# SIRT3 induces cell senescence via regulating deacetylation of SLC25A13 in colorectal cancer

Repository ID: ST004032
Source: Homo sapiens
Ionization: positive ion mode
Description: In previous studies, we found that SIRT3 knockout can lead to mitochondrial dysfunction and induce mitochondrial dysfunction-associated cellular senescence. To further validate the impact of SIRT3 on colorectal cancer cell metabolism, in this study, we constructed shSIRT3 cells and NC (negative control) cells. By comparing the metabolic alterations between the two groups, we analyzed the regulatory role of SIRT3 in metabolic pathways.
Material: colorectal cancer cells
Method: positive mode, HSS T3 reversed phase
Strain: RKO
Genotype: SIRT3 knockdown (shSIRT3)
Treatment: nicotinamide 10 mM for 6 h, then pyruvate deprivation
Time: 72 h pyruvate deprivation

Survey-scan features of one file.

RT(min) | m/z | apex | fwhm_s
8.23 | 228.1220 | 3.4e5 | 7
8.24 | 275.0471 | 3.4e6 | 5
8.24 | 614.2868 | 2.9e6 | 5
8.24 | 245.1848 | 2.7e6 | 9
8.24 | 155.1536 | 2.4e6 | 4
8.24 | 172.0597 | 2.4e6 | 4
8.24 | 126.0546 | 2.3e6 | 7
8.24 | 344.2262 | 1.9e6 | 4
8.24 | 320.1225 | 1.1e6 | 5
8.24 | 346.1955 | 8.8e5 | 5
8.24 | 296.0916 | 7.6e5 | 4
8.24 | 327.1997 | 7.4e5 | 4
8.24 | 292.1311 | 5.9e5 | 4
8.26 | 251.0472 | 4.0e6 | 4
8.26 | 459.1271 | 3.7e6 | 4
8.26 | 332.8699 | 2.9e6 | 5
8.26 | 233.0579 | 1.2e6 | 6
8.26 | 272.1842 | 1.0e6 | 4
8.26 | 498.8015 | 7.7e5 | 4
8.26 | 691.3233 | 6.0e5 | 4
8.26 | 385.2425 | 5.6e5 | 5
8.26 | 372.2182 | 4.3e5 | 9
8.26 | 315.6820 | 4.0e5 | 4
8.28 | 130.1586 | 1.1e6 | 4
8.28 | 344.1798 | 7.8e5 | 6
8.28 | 476.2470 | 3.4e5 | 4
8.28 | 379.2074 | 3.1e5 | 4
8.29 | 278.1009 | 1.2e6 | 4
8.29 | 388.2520 | 1.0e6 | 4
8.29 | 206.0473 | 9.4e5 | 5
8.29 | 464.1676 | 7.9e5 | 7
8.29 | 142.0493 | 7.2e5 | 7
8.29 | 232.0805 | 5.4e5 | 9
8.29 | 110.5216 | 4.0e5 | 14
8.29 | 143.1061 | 4.0e5 | 10
8.29 | 124.0583 | 3.1e5 | 125
8.31 | 261.1256 | 3.7e6 | 5
8.31 | 301.1177 | 2.6e6 | 5
8.31 | 224.0907 | 7.8e5 | 5
8.31 | 229.0631 | 5.7e5 | 5
8.31 | 194.0474 | 3.7e5 | 4
8.31 | 347.1794 | 3.6e5 | 6
8.32 | 178.0525 | 8.5e5 | 4
8.32 | 262.1095 | 7.5e5 | 4
8.32 | 287.0681 | 7.2e5 | 6
8.32 | 249.1561 | 4.1e5 | 4
8.32 | 374.2266 | 3.6e5 | 8
8.32 | 117.1020 | 3.4e5 | 5
8.34 | 457.1096 | 2.6e6 | 6
8.34 | 211.1431 | 1.0e6 | 5
8.34 | 278.0679 | 5.2e5 | 7
8.34 | 406.1621 | 5.0e5 | 6
8.34 | 276.1064 | 4.9e5 | 4
8.34 | 399.1256 | 4.7e5 | 4
8.34 | 303.1899 | 3.3e5 | 10
8.36 | 432.2782 | 8.5e5 | 5
8.36 | 254.1010 | 5.3e5 | 4
8.36 | 333.1639 | 5.0e5 | 5
8.36 | 308.0514 | 4.6e5 | 6
8.37 | 404.1102 | 2.4e6 | 5
8.37 | 226.0699 | 2.1e6 | 5
8.37 | 160.0961 | 2.1e6 | 4
8.37 | 318.1432 | 1.4e6 | 4
8.37 | 180.0647 | 9.6e5 | 6
8.37 | 460.2519 | 8.7e5 | 6
8.37 | 198.0752 | 6.7e5 | 8
8.37 | 152.0699 | 5.2e5 | 24
8.37 | 167.0120 | 3.7e5 | 119
8.39 | 357.2127 | 3.0e6 | 4
8.39 | 216.0857 | 1.5e6 | 6
8.39 | 449.2042 | 1.1e6 | 4
8.39 | 295.1274 | 7.5e5 | 4
8.39 | 190.1217 | 5.5e5 | 4
8.39 | 713.4175 | 5.3e5 | 4
8.39 | 434.1205 | 5.0e5 | 4
8.41 | 150.0577 | 2.7e6 | 5
8.41 | 174.0576 | 1.4e6 | 5
8.41 | 104.0528 | 1.1e6 | 5
8.41 | 133.0313 | 1.1e6 | 5
8.41 | 320.6984 | 1.0e6 | 15
8.41 | 320.9493 | 7.7e5 | 14
8.41 | 214.0498 | 7.4e5 | 4
8.41 | 254.0833 | 3.1e5 | 4
8.42 | 159.0645 | 2.2e6 | 5
8.42 | 208.0629 | 1.7e6 | 6
8.42 | 714.6388 | 1.4e6 | 11
8.42 | 779.6963 | 1.2e6 | 10
8.42 | 479.1784 | 9.8e5 | 5
8.42 | 99.5312 | 8.4e5 | 113
8.42 | 167.0808 | 8.4e5 | 5
8.42 | 341.1148 | 7.2e5 | 6
8.42 | 230.0447 | 4.9e5 | 6
8.42 | 309.8544 | 4.8e5 | 6
8.42 | 309.1429 | 4.8e5 | 4
8.42 | 360.2110 | 4.7e5 | 5
8.42 | 166.0492 | 3.3e5 | 7
8.44 | 279.1690 | 2.6e6 | 6
8.44 | 190.0887 | 2.1e6 | 5
8.44 | 659.8214 | 9.8e5 | 11
8.44 | 659.7441 | 8.6e5 | 11
